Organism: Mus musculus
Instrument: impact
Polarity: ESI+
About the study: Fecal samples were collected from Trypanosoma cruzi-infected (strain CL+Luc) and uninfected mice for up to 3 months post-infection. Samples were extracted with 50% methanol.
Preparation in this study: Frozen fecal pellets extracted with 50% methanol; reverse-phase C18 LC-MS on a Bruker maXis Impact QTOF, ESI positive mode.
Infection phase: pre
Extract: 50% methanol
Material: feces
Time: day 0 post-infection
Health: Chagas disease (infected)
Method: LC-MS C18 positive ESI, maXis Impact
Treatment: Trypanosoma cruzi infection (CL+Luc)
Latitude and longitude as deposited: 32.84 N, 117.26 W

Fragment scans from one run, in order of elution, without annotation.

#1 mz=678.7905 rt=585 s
117.0977 96
133.0922 71
175.1379 75
363.2027 57
389.2542 111
425.2656 63
447.2945 112
505.3359 122
563.3790 94
621.4183 86
653.4089 63
675.4481 108
675.9500 90
678.7896 999

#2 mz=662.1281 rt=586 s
117.0983 999
133.0924 413
157.1275 400
175.1389 693
233.1796 536
389.2564 653
432.2729 411
447.2969 939
505.3361 672
563.3798 570
609.3851 460
621.4183 706
659.1072 513
659.4439 415

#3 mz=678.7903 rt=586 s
117.0982 95
175.1391 81
363.2021 64
389.2555 108
425.2656 76
447.2972 141
454.2875 60
483.3073 67
505.3383 108
563.3812 119
621.4203 90
675.4480 84
675.9516 102
678.7906 999

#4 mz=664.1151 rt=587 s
117.0978 106
133.0920 71
175.1388 70
389.2534 96
403.2531 70
432.2750 58
433.2780 65
447.2954 128
461.2934 62
490.3139 62
505.3390 115
563.3817 74
621.4219 92
664.1151 999

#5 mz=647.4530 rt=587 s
117.0985 787
157.1290 419
175.1388 629
389.2534 490
447.2933 626
468.3058 328
505.3359 497
507.3143 336
563.3766 304
621.4214 413
637.4108 303
644.1005 747
644.4346 999
644.7648 411

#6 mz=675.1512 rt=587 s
117.0975 427
157.1276 200
175.1388 236
363.2025 190
389.2558 355
447.2950 415
505.3388 291
512.3284 212
563.3766 289
621.4189 324
653.4116 267
672.7780 922
673.1130 999
673.4495 721

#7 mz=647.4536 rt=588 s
99.0878 419
117.0977 999
157.1284 445
175.1388 639
389.2549 676
391.2336 396
447.2953 775
497.3240 382
505.3387 691
563.3802 730
621.4172 469
623.4029 431
644.0972 576
644.4349 527

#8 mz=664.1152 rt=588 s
117.0974 127
133.0923 58
175.1383 89
380.2509 65
389.2562 123
432.2762 84
438.2919 58
447.2951 152
461.2925 96
490.3153 59
505.3381 122
563.3785 111
621.4194 93
664.1153 999

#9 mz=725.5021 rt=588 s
87.0510 278
99.0873 259
115.0831 227
117.0976 633
133.0923 377
157.1286 355
175.1385 638
177.1180 227
233.1801 320
722.1487 655
722.4830 999
722.8218 458
723.1503 318
723.4797 238

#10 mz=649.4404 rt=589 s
117.0978 105
133.0924 51
175.1395 72
389.2531 84
409.2701 59
410.2612 74
439.2838 60
447.2964 136
497.3206 53
505.3367 107
563.3792 93
621.4238 72
623.4049 54
649.4398 999

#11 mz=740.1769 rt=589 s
99.0872 529
115.0826 395
117.0977 999
133.0924 469
157.1294 484
175.1394 614
177.1178 368
233.1801 356
505.3357 347
621.4145 413
736.4857 846
736.8199 865
737.1553 765
737.4938 716

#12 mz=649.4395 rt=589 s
117.0978 122
389.2529 140
391.2321 71
409.2696 62
410.2619 71
439.2787 81
447.2954 149
468.3030 69
497.3247 62
505.3367 123
563.3776 83
621.4197 90
623.3991 66
649.4391 999

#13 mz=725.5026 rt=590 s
87.0518 313
99.0874 450
115.0823 365
117.0977 848
133.0925 602
157.1272 396
175.1385 780
177.1182 337
447.2898 447
505.3324 316
721.8074 444
722.1483 837
722.4836 999
722.8141 476

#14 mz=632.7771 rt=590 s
117.0979 710
175.1390 579
313.2037 337
389.2555 574
405.2498 468
417.2651 344
447.2955 999
505.3381 922
521.3317 355
563.3788 701
579.3707 484
621.4211 788
629.4253 567
629.7569 726

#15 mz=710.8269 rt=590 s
89.0675 248
115.0817 254
117.0976 581
133.0917 281
157.1277 281
175.1389 485
233.1797 283
405.2477 222
419.2636 229
695.4550 241
707.4715 759
707.8079 999
708.1421 685
708.4781 281

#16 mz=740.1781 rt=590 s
115.0818 456
117.0979 999
133.0928 598
157.1287 443
175.1390 836
389.2526 643
447.2962 575
505.3363 476
563.3788 580
621.4196 612
736.4878 807
736.8253 993
737.1556 641
737.4982 960

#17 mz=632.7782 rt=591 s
99.0874 551
117.0976 875
175.1377 509
389.2544 891
405.2496 584
446.2878 423
447.2951 987
463.2913 599
505.3389 999
521.3323 490
563.3764 728
579.3738 538
621.4195 872
629.7575 407

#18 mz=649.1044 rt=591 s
117.0978 62
175.1385 48
389.2533 65
438.2903 40
439.2822 52
447.2971 100
449.2739 41
468.3058 42
505.3379 80
563.3773 67
565.3547 42
621.4210 67
623.3992 55
649.1046 999

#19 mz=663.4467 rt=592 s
117.0973 94
133.0922 59
175.1390 61
233.1804 47
313.2011 50
377.2169 51
389.2556 95
403.2522 51
447.2972 139
461.2966 69
505.3358 69
563.3775 86
621.4192 76
663.4458 999

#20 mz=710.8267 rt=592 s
87.0512 315
99.0875 380
115.0817 330
117.0975 945
133.0927 436
157.1283 456
175.1386 796
233.1809 372
447.2917 433
505.3335 355
563.3716 319
707.4690 643
707.8055 999
708.1406 390

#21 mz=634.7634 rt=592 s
117.0980 104
175.1387 77
389.2545 110
405.2491 65
417.2678 68
438.2927 64
446.2931 63
447.2948 141
475.3116 64
505.3376 129
563.3817 103
621.4214 79
631.6631 59
634.7637 999

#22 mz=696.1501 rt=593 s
99.0879 435
115.0819 297
117.0982 645
133.0918 370
157.1281 407
175.1382 498
419.2627 300
447.2948 294
463.2927 296
651.4270 311
681.4376 285
692.7943 769
693.1311 999
693.4645 542

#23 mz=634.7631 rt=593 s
117.0987 74
175.1382 61
380.2491 52
389.2531 117
405.2495 58
417.2685 65
446.2866 71
447.2945 125
475.3080 58
504.3282 53
505.3362 89
563.3787 105
621.4168 78
634.7636 999

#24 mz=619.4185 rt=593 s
117.0978 70
175.1380 52
361.2226 38
389.2526 64
419.2671 43
424.2762 38
447.2943 82
453.2939 38
477.3062 42
505.3377 56
535.3454 40
563.3785 65
593.3895 35
619.4179 999

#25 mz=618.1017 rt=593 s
117.0977 446
175.1376 433
361.2227 404
389.2532 713
419.2631 512
424.2761 409
447.2956 999
453.2999 505
477.3030 401
505.3385 660
563.3784 504
593.3896 530
615.0812 432
615.4103 326

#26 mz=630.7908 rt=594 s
117.0974 915
175.1383 504
347.2072 372
389.2540 738
405.2477 608
409.2726 337
417.2675 362
446.2871 404
447.2959 999
463.2896 514
505.3371 930
563.3785 647
579.3720 376
621.4195 666

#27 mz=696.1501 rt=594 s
115.0821 400
117.0975 999
133.0914 389
157.1273 468
175.1378 608
233.1797 388
447.2916 500
505.3358 390
563.3755 448
621.4194 350
679.4609 366
692.7930 516
693.1279 533
693.4633 385

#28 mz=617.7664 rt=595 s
117.0975 824
175.1385 486
361.2234 459
389.2519 802
395.2561 456
419.2640 651
424.2749 477
447.2946 999
453.2972 497
477.3083 605
505.3367 793
535.3466 507
563.3774 794
593.3905 639

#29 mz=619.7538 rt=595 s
117.0973 49
175.1396 31
361.2229 31
389.2541 60
395.2565 37
419.2625 56
424.2745 35
447.2957 65
453.2948 38
477.3049 35
505.3364 75
563.3771 50
593.3885 38
619.7533 999

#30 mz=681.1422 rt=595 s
99.0879 318
117.0978 696
133.0925 312
175.1387 491
447.2909 361
563.3766 280
621.4156 280
678.1230 999
678.4534 854
678.7903 493
678.9401 325
679.1199 315
679.1891 477
679.4553 703
